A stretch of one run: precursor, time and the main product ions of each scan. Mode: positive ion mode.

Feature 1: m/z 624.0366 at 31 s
>60%: m/z 622.0298
5-25%: m/z 477.9892, 540.0071, 558.0169
<5%: m/z 290.9299, 393.9726, 415.9734, 455.9817, 475.9919, 541.0062

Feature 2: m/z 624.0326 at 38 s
>60%: m/z 622.0294
5-25%: m/z 477.9890, 540.0074, 558.0127
<5%: m/z 331.9530, 393.9730, 455.9852, 475.9928, 541.0085, 624.0309

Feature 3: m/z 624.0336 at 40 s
>60%: m/z 622.0289
5-25%: m/z 477.9912, 540.0058, 558.0183
<5%: m/z 351.9592, 393.9696, 415.9714, 455.9854, 475.9931, 624.0331

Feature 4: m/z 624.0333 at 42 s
>60%: m/z 622.0291
5-25%: m/z 477.9883, 540.0042
<5%: m/z 393.9677, 413.9781, 415.9709, 455.9863, 541.0071, 558.0135, 624.0324

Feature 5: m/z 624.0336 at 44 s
>60%: m/z 622.0284
5-25%: m/z 477.9857, 540.0056
<5%: m/z 331.9538, 393.9685, 413.9774, 455.9874, 475.9936, 541.0039, 558.0162

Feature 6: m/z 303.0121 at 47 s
>60%: m/z 186.0887
25-60%: m/z 108.0672, 185.0809, 221.0584, 223.0545
5-25%: m/z 107.0606, 169.0616, 187.0926, 204.0319, 222.0604

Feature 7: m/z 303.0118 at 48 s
>60%: m/z 185.0807, 186.0894
25-60%: m/z 108.0678, 221.0587, 223.0554
5-25%: m/z 107.0591, 187.0914, 204.0296, 205.0362, 222.0602

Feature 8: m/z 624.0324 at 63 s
>60%: m/z 622.0283
5-25%: m/z 393.9705, 477.9889, 540.0051, 558.0120
<5%: m/z 413.9752, 415.9731, 455.9888, 475.9930, 624.0321

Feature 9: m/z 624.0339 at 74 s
>60%: m/z 622.0295
5-25%: m/z 393.9671, 477.9867, 540.0044, 558.0137
<5%: m/z 331.9504, 413.9756, 415.9721, 455.9863, 475.9907

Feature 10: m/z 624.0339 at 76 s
>60%: m/z 622.0308
5-25%: m/z 477.9890, 540.0053, 558.0146
<5%: m/z 393.9697, 413.9777, 455.9860, 475.9914, 541.0079, 624.0347

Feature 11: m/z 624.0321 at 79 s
>60%: m/z 622.0281
5-25%: m/z 477.9882, 540.0056, 558.0126
<5%: m/z 393.9705, 413.9795, 415.9714, 455.9852, 475.9917, 624.0319

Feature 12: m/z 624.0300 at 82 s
>60%: m/z 622.0294
5-25%: m/z 393.9676, 477.9900, 540.0053
<5%: m/z 331.9496, 413.9744, 455.9855, 475.9955, 558.0144, 624.0348

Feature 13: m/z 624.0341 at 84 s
>60%: m/z 622.0294
5-25%: m/z 477.9889, 540.0057
<5%: m/z 289.9420, 393.9722, 413.9767, 455.9860, 475.9930, 558.0142, 624.0286

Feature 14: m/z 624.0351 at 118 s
>60%: m/z 622.0287
5-25%: m/z 477.9886, 540.0042, 558.0156
<5%: m/z 393.9731, 415.9726, 455.9848, 475.9930, 541.0099, 624.0324

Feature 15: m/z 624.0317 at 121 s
>60%: m/z 622.0284
5-25%: m/z 477.9872, 540.0063, 558.0177
<5%: m/z 331.9543, 393.9692, 415.9695, 455.9889, 475.9954, 541.0068

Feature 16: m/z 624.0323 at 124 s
>60%: m/z 622.0294
5-25%: m/z 477.9890, 540.0051, 558.0154
<5%: m/z 393.9709, 413.9753, 415.9720, 455.9838, 475.9972, 624.0353

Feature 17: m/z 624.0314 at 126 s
>60%: m/z 622.0299
5-25%: m/z 393.9692, 477.9889, 540.0042, 558.0162
<5%: m/z 331.9536, 415.9713, 475.9905, 541.0104, 624.0348

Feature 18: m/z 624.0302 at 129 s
>60%: m/z 622.0287
5-25%: m/z 477.9887, 540.0048, 558.0134
<5%: m/z 331.9543, 393.9688, 413.9741, 455.9864, 475.9937, 624.0289

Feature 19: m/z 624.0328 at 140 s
>60%: m/z 622.0300
5-25%: m/z 475.9928, 477.9883, 540.0038, 558.0154
<5%: m/z 331.9525, 393.9729, 415.9731, 455.9867, 624.0298

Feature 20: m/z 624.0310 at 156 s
>60%: m/z 622.0294
5-25%: m/z 477.9886, 540.0052, 558.0146
<5%: m/z 393.9701, 413.9766, 415.9717, 455.9868, 475.9948, 541.0139

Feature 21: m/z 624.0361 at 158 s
>60%: m/z 622.0295
5-25%: m/z 393.9698, 475.9922, 477.9896, 540.0068
<5%: m/z 413.9769, 455.9862, 541.0090, 558.0197, 624.0327

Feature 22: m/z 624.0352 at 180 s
>60%: m/z 622.0300
5-25%: m/z 477.9873, 540.0054, 558.0128
<5%: m/z 393.9713, 413.9737, 415.9739, 455.9870, 475.9938, 624.0359

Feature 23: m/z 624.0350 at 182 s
>60%: m/z 622.0302
5-25%: m/z 477.9922, 540.0062, 558.0151
<5%: m/z 393.9688, 413.9737, 415.9733, 455.9870, 475.9933, 624.0354

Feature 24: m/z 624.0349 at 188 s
>60%: m/z 622.0290
5-25%: m/z 455.9910, 477.9887, 540.0063, 558.0154
<5%: m/z 393.9703, 413.9785, 475.9907, 541.0045, 624.0334

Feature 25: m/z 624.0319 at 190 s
>60%: m/z 622.0288
5-25%: m/z 475.9937, 477.9866, 540.0042, 558.0175
<5%: m/z 331.9544, 393.9671, 455.9862, 541.0048, 624.0305

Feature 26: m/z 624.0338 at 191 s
>60%: m/z 622.0294
5-25%: m/z 393.9726, 477.9881, 540.0060, 558.0155
<5%: m/z 331.9543, 415.9708, 455.9849, 475.9953, 624.0357

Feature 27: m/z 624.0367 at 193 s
>60%: m/z 622.0303
5-25%: m/z 393.9679, 455.9880, 475.9918, 477.9885, 540.0052, 558.0168
<5%: m/z 331.9554, 413.9740, 624.0345

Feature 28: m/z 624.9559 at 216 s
>60%: m/z 622.0309
25-60%: m/z 623.0323
5-25%: m/z 477.9910, 540.0065, 541.0107, 558.0159
<5%: m/z 413.9725, 455.9889, 475.9940, 559.0220

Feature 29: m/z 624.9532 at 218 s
>60%: m/z 622.0302
25-60%: m/z 623.0307
5-25%: m/z 393.9729, 455.9902, 477.9892, 540.0039, 541.0067, 558.0121
<5%: m/z 290.9256, 413.9778

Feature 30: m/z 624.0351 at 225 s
>60%: m/z 622.0286
5-25%: m/z 477.9865, 540.0060, 558.0140
<5%: m/z 393.9719, 413.9732, 455.9893, 475.9927, 541.0075, 624.0327

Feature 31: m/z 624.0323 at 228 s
>60%: m/z 622.0291
5-25%: m/z 475.9933, 477.9872, 540.0040, 558.0171
<5%: m/z 393.9680, 413.9748, 415.9709, 455.9846, 624.0319

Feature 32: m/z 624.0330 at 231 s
>60%: m/z 622.0295
5-25%: m/z 477.9862, 540.0060
<5%: m/z 331.9496, 393.9689, 413.9767, 455.9845, 541.0069, 558.0164, 624.0354

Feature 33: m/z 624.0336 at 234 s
>60%: m/z 622.0286
5-25%: m/z 477.9901, 540.0056, 558.0154
<5%: m/z 331.9506, 393.9691, 415.9733, 455.9854, 475.9908, 541.0048

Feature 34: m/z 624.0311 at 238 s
>60%: m/z 622.0303
5-25%: m/z 477.9886, 540.0061, 558.0184
<5%: m/z 393.9694, 413.9740, 415.9730, 455.9879, 475.9957, 624.0364

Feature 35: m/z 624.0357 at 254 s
>60%: m/z 622.0291
5-25%: m/z 477.9857, 540.0057
<5%: m/z 331.9534, 351.9598, 393.9708, 413.9744, 475.9904, 541.0122, 558.0179

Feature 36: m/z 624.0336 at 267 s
>60%: m/z 622.0297
5-25%: m/z 393.9700, 477.9875, 540.0041, 558.0157
<5%: m/z 331.9560, 415.9677, 455.9869, 475.9939, 624.0339

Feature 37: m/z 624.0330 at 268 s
>60%: m/z 622.0298
5-25%: m/z 455.9886, 477.9876, 540.0069, 558.0164
<5%: m/z 331.9510, 393.9686, 415.9720, 475.9932, 624.0317

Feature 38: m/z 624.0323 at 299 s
>60%: m/z 622.0297
5-25%: m/z 455.9842, 475.9932, 477.9874, 540.0083, 558.0143
<5%: m/z 393.9706, 413.9774, 415.9726, 624.0309

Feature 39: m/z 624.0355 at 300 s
>60%: m/z 622.0292
5-25%: m/z 393.9724, 477.9904, 540.0052, 558.0166
<5%: m/z 331.9503, 415.9712, 455.9879, 475.9945, 624.0339

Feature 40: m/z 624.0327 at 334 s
>60%: m/z 622.0289
5-25%: m/z 477.9889, 540.0054, 558.0144
<5%: m/z 331.9560, 393.9668, 413.9746, 455.9848, 541.0109, 624.0342

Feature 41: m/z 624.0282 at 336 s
>60%: m/z 622.0290
5-25%: m/z 393.9690, 475.9870, 477.9906, 540.0045, 558.0155
<5%: m/z 331.9529, 413.9751, 455.9849, 624.0333

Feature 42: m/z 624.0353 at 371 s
>60%: m/z 622.0292
5-25%: m/z 540.0043, 558.0146
<5%: m/z 331.9535, 393.9702, 413.9769, 415.9743, 455.9865, 477.9885, 624.0358

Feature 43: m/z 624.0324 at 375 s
>60%: m/z 622.0292
5-25%: m/z 540.0076, 558.0142
<5%: m/z 393.9690, 415.9732, 455.9873, 475.9933, 477.9891, 541.0132, 624.0300

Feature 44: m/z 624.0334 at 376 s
>60%: m/z 622.0292
5-25%: m/z 413.9738, 477.9884, 540.0060, 558.0156
<5%: m/z 331.9541, 455.9830, 541.0113, 622.1227, 624.0314

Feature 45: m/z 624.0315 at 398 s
>60%: m/z 622.0289
5-25%: m/z 393.9674, 413.9786, 477.9893, 540.0046, 558.0158
<5%: m/z 455.9894, 475.9964, 541.0076, 624.0278

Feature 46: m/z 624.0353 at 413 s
>60%: m/z 622.0298
5-25%: m/z 477.9904, 540.0061, 558.0183
<5%: m/z 351.9596, 393.9684, 415.9693, 455.9855, 475.9949, 624.0336

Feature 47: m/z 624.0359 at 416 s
>60%: m/z 622.0306
5-25%: m/z 475.9932, 477.9863, 540.0056, 558.0156
<5%: m/z 331.9548, 393.9662, 413.9706, 415.9667, 455.9863

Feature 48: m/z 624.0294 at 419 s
>60%: m/z 622.0292
5-25%: m/z 393.9695, 540.0059, 558.0193
<5%: m/z 413.9765, 415.9788, 455.9895, 475.9946, 477.9836, 624.0322

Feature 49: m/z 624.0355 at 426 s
>60%: m/z 622.0284
5-25%: m/z 477.9864, 540.0071, 558.0198
<5%: m/z 289.9410, 329.9588, 393.9685, 455.9882, 475.9940, 624.0358

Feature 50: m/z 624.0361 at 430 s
>60%: m/z 622.0287
5-25%: m/z 477.9874, 540.0029
<5%: m/z 331.9540, 393.9683, 413.9757, 415.9716, 455.9827, 475.9926, 558.0154

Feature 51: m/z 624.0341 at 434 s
>60%: m/z 622.0294
5-25%: m/z 393.9722, 413.9794, 477.9848, 540.0061, 558.0178
<5%: m/z 331.9553, 415.9743, 455.9876, 475.9948

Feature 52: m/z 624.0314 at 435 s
>60%: m/z 622.0283
5-25%: m/z 477.9922, 540.0052
<5%: m/z 331.9539, 393.9706, 413.9807, 475.9920, 541.0107, 558.0158, 624.0328

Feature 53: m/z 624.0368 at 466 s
>60%: m/z 622.0299
5-25%: m/z 455.9850, 477.9911, 540.0070
<5%: m/z 331.9503, 393.9692, 475.9908, 541.0070, 558.0166, 624.0360

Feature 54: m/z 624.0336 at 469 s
>60%: m/z 622.0297
5-25%: m/z 393.9696, 477.9866, 540.0062, 558.0173
<5%: m/z 415.9705, 455.9879, 475.9925, 541.0042, 624.0384

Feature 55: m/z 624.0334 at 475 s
>60%: m/z 622.0291
5-25%: m/z 477.9895, 540.0047, 558.0192
<5%: m/z 331.9510, 393.9671, 413.9777, 415.9659, 455.9838, 475.9937

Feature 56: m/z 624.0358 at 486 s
>60%: m/z 622.0299
5-25%: m/z 455.9889, 477.9878, 540.0045, 558.0139
<5%: m/z 331.9525, 393.9689, 413.9732, 475.9955, 624.0370

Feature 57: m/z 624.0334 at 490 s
>60%: m/z 622.0297
5-25%: m/z 393.9738, 455.9896, 477.9886, 540.0070
<5%: m/z 331.9510, 413.9766, 475.9930, 541.0085, 558.0172

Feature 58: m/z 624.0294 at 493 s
>60%: m/z 622.0286
5-25%: m/z 477.9860, 540.0068, 558.0186
<5%: m/z 331.9514, 351.9589, 393.9681, 413.9768, 455.9859, 475.9918

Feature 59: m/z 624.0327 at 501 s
>60%: m/z 622.0283
5-25%: m/z 477.9918, 540.0048, 558.0191
<5%: m/z 353.9550, 393.9725, 413.9739, 455.9855, 475.9922, 624.0245

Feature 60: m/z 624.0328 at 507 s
>60%: m/z 622.0286
5-25%: m/z 393.9700, 477.9850, 540.0062
<5%: m/z 413.9747, 475.9935, 541.0052, 558.0135, 622.1486, 624.0314

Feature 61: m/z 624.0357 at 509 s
>60%: m/z 622.0283
5-25%: m/z 393.9691, 477.9901, 540.0049, 558.0137
<5%: m/z 269.9346, 413.9761, 415.9734, 455.9888, 475.9946

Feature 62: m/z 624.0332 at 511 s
>60%: m/z 622.0299
5-25%: m/z 455.9857, 475.9923, 477.9890, 540.0029
<5%: m/z 125.9909, 393.9701, 457.9805, 541.0066, 558.0184

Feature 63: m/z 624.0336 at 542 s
>60%: m/z 622.0291
5-25%: m/z 393.9711, 475.9919, 540.0060, 558.0193, 624.0339
<5%: m/z 413.9747, 415.9746, 477.9896, 541.0072

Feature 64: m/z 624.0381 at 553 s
>60%: m/z 622.0295
5-25%: m/z 455.9861, 475.9931, 477.9894, 540.0062, 558.0191, 624.0365
<5%: m/z 393.9677, 415.9716, 541.0070

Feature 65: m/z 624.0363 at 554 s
>60%: m/z 622.0302
5-25%: m/z 477.9859, 540.0067
<5%: m/z 125.9925, 393.9663, 415.9709, 455.9806, 475.9943, 558.0157, 624.0383

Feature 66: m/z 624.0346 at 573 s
>60%: m/z 622.0287
5-25%: m/z 393.9723, 475.9927, 477.9925, 540.0038, 558.0150
<5%: m/z 289.9442, 413.9813, 455.9851, 624.0341

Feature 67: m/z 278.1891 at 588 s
>60%: m/z 149.0228
5-25%: m/z 148.8631, 150.0273, 183.1159, 185.9213, 193.9363, 199.9278, 216.8453, 234.1270, 245.0894

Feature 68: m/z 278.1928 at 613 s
>60%: m/z 149.0228
5-25%: m/z 121.0300, 150.0257, 234.1241, 249.1550
<5%: m/z 147.0426, 150.8708, 200.1333, 264.1790, 278.1914

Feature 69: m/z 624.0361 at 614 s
>60%: m/z 622.0307
5-25%: m/z 393.9705, 475.9892, 477.9904, 540.0069, 558.0123, 624.0297
<5%: m/z 331.9538, 455.9868, 541.0068

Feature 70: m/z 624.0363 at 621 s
>60%: m/z 622.0289
5-25%: m/z 323.2540, 393.9688, 455.9861, 475.9897, 477.9869, 540.0061, 558.0175
<5%: m/z 289.9410, 327.2299

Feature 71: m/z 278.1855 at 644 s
>60%: m/z 149.0231
5-25%: m/z 119.0893, 121.0321, 141.0739, 147.1127, 150.0283, 168.0305, 200.1483, 218.1033, 234.1301

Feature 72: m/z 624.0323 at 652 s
>60%: m/z 622.0294
5-25%: m/z 477.9898, 540.0042
<5%: m/z 287.9459, 331.9507, 351.9620, 413.9772, 415.9767, 475.9937, 558.0112

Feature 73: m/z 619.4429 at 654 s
>60%: m/z 540.0060, 558.0181
25-60%: m/z 351.9662, 393.9645, 415.9697, 455.9927, 475.9972, 477.9915, 541.0115, 619.4399

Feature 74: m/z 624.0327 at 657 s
>60%: m/z 622.0289
5-25%: m/z 393.9714, 477.9879, 540.0023, 558.0124
<5%: m/z 373.9655, 413.9772, 455.9855, 475.9963, 624.0397

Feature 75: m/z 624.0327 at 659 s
>60%: m/z 622.0280
5-25%: m/z 455.9880, 477.9903, 540.0023, 558.0153
<5%: m/z 351.9553, 415.9718, 475.9960, 541.0107, 624.0355

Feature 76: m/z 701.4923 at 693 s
>60%: m/z 373.2298
25-60%: m/z 327.2237, 328.2314, 374.2422
5-25%: m/z 191.0298, 351.2505, 371.2103, 375.2487, 378.3370, 644.0155

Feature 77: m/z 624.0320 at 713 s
>60%: m/z 622.0296
5-25%: m/z 475.9953, 477.9910, 540.0056, 558.0221
<5%: m/z 331.9530, 352.9472, 393.9739, 415.9759, 624.0314

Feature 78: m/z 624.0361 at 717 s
>60%: m/z 622.0286
5-25%: m/z 393.9708, 477.9887, 540.0065, 558.0143
<5%: m/z 413.9731, 415.9706, 475.9908, 541.0109, 624.0410

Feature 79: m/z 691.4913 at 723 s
>60%: m/z 691.5004
5-25%: m/z 177.1140, 216.9235, 257.1274, 272.2476, 357.2168, 359.2196, 363.0651, 580.3423, 642.9967

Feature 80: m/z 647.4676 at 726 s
>60%: m/z 647.4696
5-25%: m/z 194.0556, 227.0196, 255.0632, 285.1252, 299.1385, 351.2777, 357.1996, 478.8144, 566.3972

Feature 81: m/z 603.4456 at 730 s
>60%: m/z 603.4427
5-25%: m/z 140.0344, 301.1469, 304.2692, 305.2860, 325.2461, 333.2896, 362.0663, 415.0001, 559.0681

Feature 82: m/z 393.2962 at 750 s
>60%: m/z 149.0230
5-25%: m/z 158.9954, 173.0100, 174.9904, 184.9843, 198.9973, 209.0852, 313.1598, 331.1763, 393.2957

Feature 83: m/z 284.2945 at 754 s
>60%: m/z 115.9647, 120.0870, 125.9666, 135.1174, 177.1194, 202.8637, 222.8631, 228.8920, 251.9084, 256.8906

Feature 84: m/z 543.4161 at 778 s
>60%: m/z 543.4168
5-25%: m/z 131.0883, 135.0019, 158.9649, 284.9468, 302.9939, 356.9962, 417.2739, 445.0226, 475.4226

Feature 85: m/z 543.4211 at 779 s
>60%: m/z 543.4216
5-25%: m/z 99.0663, 175.1037, 190.8977, 203.0540, 277.1593, 285.0509, 324.9868, 418.8061, 494.7016

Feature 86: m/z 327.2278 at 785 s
>60%: m/z 327.2285
5-25%: m/z 115.9581, 144.1380, 186.2255, 217.8814, 226.7619, 233.8977, 238.8778, 287.2771, 325.2243

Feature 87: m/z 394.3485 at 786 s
>60%: m/z 394.3430
5-25%: m/z 133.0987, 134.0937, 156.9814, 173.0072, 174.9937, 189.0009, 207.0618, 267.0739, 303.2334

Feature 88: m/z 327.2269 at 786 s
>60%: m/z 327.2265
5-25%: m/z 115.9644, 184.1717, 215.8821, 243.8781, 259.2031, 261.8853, 269.2024, 281.1946, 285.2909

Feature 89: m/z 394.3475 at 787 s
>60%: m/z 394.3452
25-60%: m/z 134.0940
5-25%: m/z 162.0498, 174.9847, 184.9819, 185.0134, 225.0316, 282.2188, 292.0129, 322.2437

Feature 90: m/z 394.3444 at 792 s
>60%: m/z 394.3458
5-25%: m/z 134.0956
<5%: m/z 111.8405, 134.1289, 135.0947, 140.0012, 232.0785, 245.1202, 322.2604, 355.2179

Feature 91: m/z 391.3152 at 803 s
>60%: m/z 149.0222
5-25%: m/z 67.0351, 134.0951, 150.0281, 170.9959, 223.0356, 228.0719, 281.1782, 367.2238, 389.2445

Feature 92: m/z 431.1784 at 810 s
>60%: m/z 431.1759
5-25%: m/z 158.9647, 179.1061, 275.0457, 315.1999, 361.2794, 371.2307, 384.2805, 391.2827, 415.1446

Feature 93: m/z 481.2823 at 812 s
>60%: m/z 481.2827
5-25%: m/z 118.0695, 134.9835, 137.0629, 143.0827, 184.8900, 199.0490, 229.1986, 293.2201, 343.2220

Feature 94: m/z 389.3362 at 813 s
>60%: m/z 149.0235
5-25%: m/z 137.0629, 163.9812, 165.1286, 239.1448, 241.0514, 334.1451, 350.0746, 351.1837, 389.3354

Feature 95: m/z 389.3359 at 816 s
>60%: m/z 149.0231
5-25%: m/z 135.1253, 137.1002, 163.0762, 186.0621, 342.7052, 374.2506, 387.1759, 387.3139, 389.3359

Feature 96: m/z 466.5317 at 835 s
>60%: m/z 466.5359
5-25%: m/z 140.0672, 158.9613, 191.0158, 206.0332, 213.0487, 242.2828, 261.2263, 302.2608, 312.9949

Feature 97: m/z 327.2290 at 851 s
>60%: m/z 327.2261
5-25%: m/z 98.9593, 117.9550, 192.8663, 210.8881, 215.8931, 233.8973, 235.8934, 243.8843, 325.2145

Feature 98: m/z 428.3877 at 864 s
>60%: m/z 428.3877
5-25%: m/z 128.9849, 133.0002, 140.9037, 185.0048, 217.1352, 325.0910, 341.1324, 385.2203, 426.3716

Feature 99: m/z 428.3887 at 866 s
>60%: m/z 428.3848
5-25%: m/z 128.0092, 140.9886, 158.9706, 175.9966, 199.0266, 259.0816, 341.1748, 371.1693, 387.8854

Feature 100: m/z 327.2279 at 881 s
>60%: m/z 327.2274
25-60%: m/z 325.2145
5-25%: m/z 115.9613, 158.9557, 186.2206, 192.8741, 233.8998, 235.8965, 240.8742, 243.8843

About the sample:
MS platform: maXis
This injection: blank or medium control
Material: stool
Method: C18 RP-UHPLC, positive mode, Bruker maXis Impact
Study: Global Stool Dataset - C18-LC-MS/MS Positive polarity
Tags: Stool
MassIVE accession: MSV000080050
